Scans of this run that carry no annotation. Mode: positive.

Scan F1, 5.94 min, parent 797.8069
strong (>30%): 167.091
medium (5-30%): 124.086 168.094 795.801 797.799
weak (<5%): 96.055 110.070

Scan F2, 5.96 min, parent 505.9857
strong (>30%): 124.084 167.089
medium (5-30%): 96.053 97.061 110.069 122.068 141.110 168.092 294.872 503.975
weak (<5%): 82.063 125.087 171.120 194.099 210.093 292.874 296.870

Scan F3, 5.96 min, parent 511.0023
strong (>30%): 124.084 167.089 171.120 507.970 508.958
medium (5-30%): 96.053 110.069 112.073 125.087 129.100 141.110 168.092
weak (<5%): 82.064 97.060 122.069 170.052 172.123 280.858 296.870

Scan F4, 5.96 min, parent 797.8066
strong (>30%): 167.089
medium (5-30%): 124.084 168.091 795.789
weak (<5%): 96.054 110.069

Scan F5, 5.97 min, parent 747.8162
strong (>30%): 102.053 200.950 202.948 227.936 229.934 325.877 374.926 376.923 378.921 422.927 745.799
medium (5-30%): 167.089 243.954 244.963 246.960 280.857 323.879 327.875 377.926 411.142 420.929 424.926

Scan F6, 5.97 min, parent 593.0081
strong (>30%): 167.089
medium (5-30%): 110.069 111.076 124.084 168.091 181.104 348.882 590.995
weak (<5%): 96.054 122.068 125.090 136.084 138.099 152.078 154.130 278.877 294.872 346.883 350.880 438.434 439.433 561.794

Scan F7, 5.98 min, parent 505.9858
strong (>30%): 96.053 124.083 167.087
medium (5-30%): 97.060 110.068 122.068 125.086 141.109 168.090 171.119 503.971
weak (<5%): 82.063 138.098 181.103 194.098 210.092 292.871 294.870 296.867 392.023 394.021 487.960

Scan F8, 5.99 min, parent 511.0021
strong (>30%): 124.083 167.087 171.119 507.966 508.955
medium (5-30%): 96.053 97.059 110.068 112.072 122.068 125.087 168.090 296.867
weak (<5%): 111.073 129.098 138.098 141.109 172.122 179.087 181.102 394.021 489.959

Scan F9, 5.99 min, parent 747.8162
strong (>30%): 102.052 167.087 200.948 202.946 227.934 229.932 325.874 374.922 376.920 378.918 422.924 745.794
medium (5-30%): 244.961 246.959 278.874 294.869 323.877 327.872 377.923 411.137 420.926 424.923

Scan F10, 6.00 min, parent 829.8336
strong (>30%): 470.915 472.913 474.911 827.807
medium (5-30%): 167.087 442.921 444.919 446.917 447.381 471.918 473.915 475.914 489.940 504.938
weak (<5%): 294.869 401.913 445.923 491.941 502.941 506.937 812.779 825.808

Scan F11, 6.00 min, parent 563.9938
strong (>30%): 122.067 197.097 534.966
medium (5-30%): 80.047 110.068 112.047 121.047 137.078 149.077 152.077 155.077 165.071 167.087 193.066 501.955 502.941 503.954 504.939 533.980 535.978 536.964 561.976

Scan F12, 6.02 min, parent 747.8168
strong (>30%): 102.052 167.088 200.949 202.947 227.935 229.933 325.875 374.923 376.921 378.919 422.925 745.796
medium (5-30%): 244.961 246.959 294.871 323.878 327.873 366.118 377.923 411.139 420.928 424.923

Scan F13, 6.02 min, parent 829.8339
strong (>30%): 470.916 472.914 474.913 827.808
medium (5-30%): 167.088 442.922 444.920 446.919 471.919 473.917 475.916 489.941 502.942 504.939 506.938
weak (<5%): 122.067 294.871 392.916 401.914 445.924 447.382 812.782

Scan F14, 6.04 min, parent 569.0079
strong (>30%): 110.070 122.069 197.100
medium (5-30%): 80.048 112.049 123.053 123.072 137.080 155.079 165.074 198.103 502.948 503.960 504.946 505.955 506.945 534.973 535.985 536.971 537.979 538.970 566.999

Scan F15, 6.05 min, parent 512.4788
strong (>30%): 124.085 167.090
medium (5-30%): 96.054 110.070 111.077 125.091 136.084 137.092 140.036 168.093 171.121 179.090 510.471
weak (<5%): 122.069 138.099 181.105 292.876 294.874 296.872 343.026 486.938 509.966

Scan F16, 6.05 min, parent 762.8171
strong (>30%): 116.069 167.090 200.951 202.949 227.939 229.936 240.970 242.967 292.876 294.874 325.879 382.899 390.941 392.939 436.946 438.944 759.820 760.809 762.808
medium (5-30%): 70.064 296.872 327.877

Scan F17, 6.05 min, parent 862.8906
strong (>30%): 462.953 464.952 466.954 521.990 523.988 525.986 860.877
medium (5-30%): 167.090 294.007 294.874 296.005 421.946 438.971 453.960 465.956 480.983 496.010 498.009 524.991 566.993 804.827 859.867

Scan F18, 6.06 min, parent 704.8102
strong (>30%): 200.951 202.949 227.938 229.936 325.879 327.877 376.943 378.941 380.939 701.815 702.807 704.804
medium (5-30%): 167.090 244.964 245.955 246.962 280.858 294.874 323.881 379.944 672.826 674.824

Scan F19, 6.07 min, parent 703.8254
strong (>30%): 200.954 202.952 227.941 229.939 325.884 378.946 701.825 703.822
medium (5-30%): 167.092 243.959 244.968 245.959 246.966 280.863 323.886 327.882 365.916 376.948 379.950 380.945 672.834 674.833

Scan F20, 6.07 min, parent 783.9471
strong (>30%): 443.055 445.053 781.946 783.944
medium (5-30%): 294.878 373.025 375.023 386.033 388.031 400.048 402.047 417.075 419.073 444.058 446.056 470.067 472.064 486.061 488.059 780.940
weak (<5%): 167.092 209.103

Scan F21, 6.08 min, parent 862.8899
strong (>30%): 464.959 523.995 860.889 862.886
medium (5-30%): 167.092 294.010 294.879 421.953 438.979 451.969 453.967 462.960 465.961 466.962 480.990 498.016 521.997 525.993 567.000 803.850 858.892 859.885

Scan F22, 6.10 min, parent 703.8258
strong (>30%): 200.954 202.952 227.941 229.939 325.884 378.947 701.826 703.823
medium (5-30%): 167.092 243.960 244.968 245.959 246.966 280.863 323.886 327.883 365.916 376.949 379.951 380.945 672.836 674.833

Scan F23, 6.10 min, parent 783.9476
strong (>30%): 443.055 445.054 781.948 783.945
medium (5-30%): 209.102 294.879 373.027 375.024 386.034 388.032 400.049 402.048 417.076 419.075 444.059 446.056 470.067 472.065 486.061 488.059 780.943
weak (<5%): 403.052

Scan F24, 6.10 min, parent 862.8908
strong (>30%): 464.960 860.890 862.889
medium (5-30%): 167.092 294.878 419.954 421.953 436.982 438.979 451.969 453.966 455.965 462.961 465.962 466.963 480.989 498.016 521.998 523.995 525.993 567.002 803.850

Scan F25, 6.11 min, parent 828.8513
strong (>30%): 429.922 444.934 472.928 826.849 828.847
medium (5-30%): 167.092 292.881 294.879 399.928 401.927 402.899 403.925 415.906 427.923 430.927 431.920 442.934 446.943 448.946 470.929 473.931 474.925

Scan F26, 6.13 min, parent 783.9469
strong (>30%): 443.056 445.053 781.948 783.946
medium (5-30%): 294.878 373.026 375.024 386.034 388.033 400.049 402.048 417.076 419.074 444.058 446.057 462.986 464.984 470.067 472.065 486.061 488.060 780.945

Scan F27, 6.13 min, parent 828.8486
strong (>30%): 429.922 444.934 472.927 826.848 828.847
medium (5-30%): 292.880 294.878 296.877 399.928 401.927 402.898 403.924 415.905 427.922 430.928 431.920 442.935 446.942 448.946 470.930 473.931 474.926

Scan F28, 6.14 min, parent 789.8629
strong (>30%): 462.985 464.983 466.982 787.863 789.861
medium (5-30%): 167.092 325.884 445.054 446.056 463.989 465.987 467.984 785.945 786.938
weak (<5%): 102.055 130.086 375.024 381.140 402.049 419.074 451.146 785.866

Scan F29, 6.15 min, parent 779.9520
strong (>30%): 373.026 400.049 417.076 443.055 445.054 779.949
medium (5-30%): 167.093 292.880 294.878 375.024 386.034 387.038 388.032 401.052 402.048 409.135 419.075 444.059 470.067 472.065 486.061 488.059

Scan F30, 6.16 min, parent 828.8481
strong (>30%): 401.927 429.922 444.934 472.928 826.850 828.848
medium (5-30%): 292.880 294.879 296.877 399.928 402.899 403.925 413.909 415.907 427.923 430.928 431.921 442.935 446.944 448.946 470.931 474.926

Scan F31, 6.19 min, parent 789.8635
strong (>30%): 462.986 464.984 466.982 787.864 789.862
medium (5-30%): 325.884 463.990 465.988 467.986 758.873 760.871
weak (<5%): 102.055 130.086 167.093 323.885 327.883 381.140 437.007 439.006 445.055 451.147 740.864

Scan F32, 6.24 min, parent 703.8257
strong (>30%): 376.949 378.947 380.945 701.826 703.824
medium (5-30%): 227.941 229.939 278.866 280.863 282.861 377.953 379.950
weak (<5%): 200.954 202.953 318.915 325.884 327.883 361.921 363.918 365.915 381.948 700.831

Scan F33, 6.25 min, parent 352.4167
strong (>30%): 199.947 200.954 201.944 202.952 227.941 229.939 278.864 280.863 282.860
medium (5-30%): 142.949 144.947 167.092 171.951 172.942 173.949 198.938 281.866 325.883 328.904 329.904 330.904

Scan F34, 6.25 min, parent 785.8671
strong (>30%): 462.986 464.983
medium (5-30%): 463.989 465.987 466.982 785.864
weak (<5%): 102.055 110.071 130.086 167.092 443.055 445.054 770.837 783.947

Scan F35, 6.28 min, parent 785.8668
strong (>30%): 462.985 464.983
medium (5-30%): 110.071 463.988 465.987 466.981 785.863
weak (<5%): 98.072 102.055 127.098 130.086 153.077 167.092 445.054 770.837 783.825 783.948

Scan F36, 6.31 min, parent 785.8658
strong (>30%): 462.985 464.983
medium (5-30%): 463.988 465.986 466.982 785.864
weak (<5%): 102.055 110.071 127.097 130.086 167.093 770.837 783.825 783.946

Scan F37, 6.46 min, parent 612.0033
strong (>30%): 278.885 292.881 294.880 296.877 336.120 379.126 455.063 456.062 457.062 612.003
medium (5-30%): 124.087 167.093 264.104 273.110 276.887 280.882 298.104 324.119 406.136 443.058 457.562 610.004

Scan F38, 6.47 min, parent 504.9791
strong (>30%): 167.093 292.881 294.879 296.877
medium (5-30%): 96.056 110.072 122.072 123.079 124.087 141.114 165.078 166.085 194.104 205.109 276.887 278.885 295.883 331.163 349.037 358.174 385.185 504.979

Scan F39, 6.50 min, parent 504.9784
strong (>30%): 167.093 292.881 294.879 296.877
medium (5-30%): 96.056 110.072 122.072 123.079 124.087 141.114 165.078 166.085 194.104 205.109 276.886 278.884 295.883 331.163 349.037 358.174 385.185 504.979

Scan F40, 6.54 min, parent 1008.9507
strong (>30%): 122.072 124.087 141.114 162.103 167.093 503.988 505.987 507.985 1006.952 1008.951
medium (5-30%): 110.072 179.129 194.104 205.111 210.099 294.879 504.991 506.990 542.005 544.003 546.000 1004.956

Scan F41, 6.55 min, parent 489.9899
strong (>30%): 110.072 124.087 487.994 489.991
medium (5-30%): 96.056 97.064 98.071 125.091 127.098 141.114 167.093
weak (<5%): 111.075 122.072 153.077 278.885 294.879

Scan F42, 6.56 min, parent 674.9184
strong (>30%): 292.882 294.879 296.878 349.038 504.980
medium (5-30%): 122.072 141.114 167.093 194.104 278.885 295.883 331.164 348.038 350.037 358.175 385.186 503.981 504.483 505.481 505.981 506.480 506.981

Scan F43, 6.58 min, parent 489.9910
strong (>30%): 110.072 124.087 487.995 489.992
medium (5-30%): 96.056 97.064 125.090 141.114 167.093
weak (<5%): 82.066 98.071 111.075 122.072 127.098 194.105 276.887 278.885

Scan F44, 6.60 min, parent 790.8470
strong (>30%): 462.988 464.986 466.984 788.851 790.849
medium (5-30%): 167.093 292.882 294.880 296.877 463.991 465.989 467.988 619.012
weak (<5%): 102.055 124.087 278.885 393.143 463.069 618.012 619.515 620.012 621.012

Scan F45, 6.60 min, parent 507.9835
strong (>30%): 122.072 124.087 167.093 294.880 296.878 505.986
medium (5-30%): 96.056 110.072 123.078 141.114 165.078 194.104 205.109 242.972 278.885 280.883 292.882 295.883 297.881 331.164 358.175 507.986

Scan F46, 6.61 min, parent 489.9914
strong (>30%): 110.072 124.088 487.995 489.993
medium (5-30%): 96.056 97.064 125.090 141.114 167.094
weak (<5%): 82.066 122.072 278.885

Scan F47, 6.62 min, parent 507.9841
strong (>30%): 122.072 124.087 167.094 294.880 296.878 505.988 507.986
medium (5-30%): 96.056 97.063 110.072 123.079 125.090 141.114 165.078 194.105 205.110 278.885 280.883 292.882 295.884 331.164 358.176

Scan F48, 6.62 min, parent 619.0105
strong (>30%): 278.885 292.882 294.880 296.878 350.137 393.143 462.072 463.071 464.071 619.013
medium (5-30%): 124.088 141.114 167.093 264.105 276.887 280.883 312.120 318.110 338.135 361.116 449.069 450.068

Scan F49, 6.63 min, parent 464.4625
strong (>30%): 167.093
medium (5-30%): 96.056 102.055 110.072 124.087 153.078 168.096 278.885 292.882 294.880 296.879 396.959 440.952 464.464
weak (<5%): 97.064 141.114 194.105 394.956 422.941 440.463 441.460 442.459

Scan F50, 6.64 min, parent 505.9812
strong (>30%): 122.072 124.088 141.114 167.094 292.883 294.880 296.879 503.990 505.988
medium (5-30%): 96.056 110.072 123.079 125.091 165.078 168.097 194.105 205.110 278.886 295.884 331.165 349.039 358.175

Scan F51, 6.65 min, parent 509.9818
strong (>30%): 124.088 167.094 296.879 507.987 509.984
medium (5-30%): 96.056 110.072 122.072 125.091 141.114 292.883 294.881 506.991
weak (<5%): 86.061 97.064 168.096 194.105 205.110 295.884 297.882 345.874 347.871

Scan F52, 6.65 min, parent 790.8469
strong (>30%): 462.989 464.988 466.986 790.851
medium (5-30%): 167.094 294.881 463.992 465.990 467.989 788.854
weak (<5%): 102.056 110.072 117.079 130.087 278.885 292.883 296.879 369.329 439.009 619.014 787.866 787.907

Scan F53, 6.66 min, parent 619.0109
strong (>30%): 167.094 278.885 292.883 294.881 296.879 350.137 393.144 462.073 463.071 464.071 619.014
medium (5-30%): 124.088 141.114 264.104 276.887 280.883 312.120 318.111 338.137 361.116 420.154 450.067

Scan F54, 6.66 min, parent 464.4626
strong (>30%): 124.088 167.094
medium (5-30%): 96.056 110.072 141.114 168.097 292.883 294.880 422.940 464.465
weak (<5%): 97.063 102.056 153.078 185.104 194.104 278.886 296.879 376.934 396.960 440.952 441.461 442.461

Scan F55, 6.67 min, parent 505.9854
strong (>30%): 124.088 141.114 167.093 503.990 505.988
medium (5-30%): 96.056 97.064 110.072 122.072 125.091 194.105 292.882 294.880 296.878
weak (<5%): 82.066 168.096

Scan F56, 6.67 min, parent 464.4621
strong (>30%): 124.087 167.093
medium (5-30%): 96.056 102.055 110.072 141.114 168.096 294.880 464.464
weak (<5%): 97.064 153.078 185.105 278.886 292.883 296.879 376.934 396.960 422.938 424.936 440.462 440.953 441.461

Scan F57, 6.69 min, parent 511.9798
strong (>30%): 124.088 508.989 509.988
medium (5-30%): 96.056 97.062 110.072 122.072 125.090 141.114 142.117 167.093 168.097 292.883 294.880 296.878 297.882 511.982
weak (<5%): 111.075 128.071 183.089 194.105 347.872

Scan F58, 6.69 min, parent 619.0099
strong (>30%): 278.885 292.882 294.880 296.878 350.137 393.143 462.073 463.071 464.070 619.013
medium (5-30%): 124.088 141.114 167.093 240.974 276.887 280.883 312.122 318.110 338.136 361.117 420.154 450.067

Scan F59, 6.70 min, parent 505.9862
strong (>30%): 96.056 124.087 141.114 167.093 503.989 505.988
medium (5-30%): 97.064 110.072 125.090 168.096 194.104 292.882 294.880 296.878
weak (<5%): 82.066 122.072 142.117 487.976

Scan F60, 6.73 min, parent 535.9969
strong (>30%): 122.072 503.971
medium (5-30%): 80.050 110.072 123.075 124.051 138.067 294.880 501.974 504.974 505.969 535.998
weak (<5%): 96.056 124.087 139.098 167.093 292.882 296.878 502.976 506.972 533.997

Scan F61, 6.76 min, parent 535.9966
strong (>30%): 122.072 503.972
medium (5-30%): 80.050 110.072 123.075 124.051 124.087 138.067 167.093 294.880 501.975 504.975 505.970 535.998
weak (<5%): 96.056 139.098 276.888 292.882 296.878 502.977 506.973 533.999

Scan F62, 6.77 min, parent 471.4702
strong (>30%): 124.087 167.094
medium (5-30%): 70.066 96.056 97.064 110.072 116.071 141.114 168.096 294.880 410.975 454.966 471.472
weak (<5%): 125.094 194.105 292.882 364.970 408.975 412.973 436.956 452.966 456.964

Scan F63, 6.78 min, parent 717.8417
strong (>30%): 294.880 378.949 715.845 717.844
medium (5-30%): 276.887 278.885 280.883 292.882 296.878 352.970 376.951 380.947 405.960
weak (<5%): 224.992 226.990 240.975 242.972 295.884 379.953 403.962 407.958 699.832

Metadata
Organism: Suberea (sponge)
Study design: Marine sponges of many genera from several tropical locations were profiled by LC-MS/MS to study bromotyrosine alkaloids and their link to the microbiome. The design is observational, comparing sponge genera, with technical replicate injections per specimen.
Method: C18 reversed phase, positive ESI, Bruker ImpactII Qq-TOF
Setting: Solomon Islands
Extract: dichloromethane-methanol (1:1)
Material: frozen sponge tissue
Title: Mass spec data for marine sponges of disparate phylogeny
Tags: Marine sponge, Natural products
Accession: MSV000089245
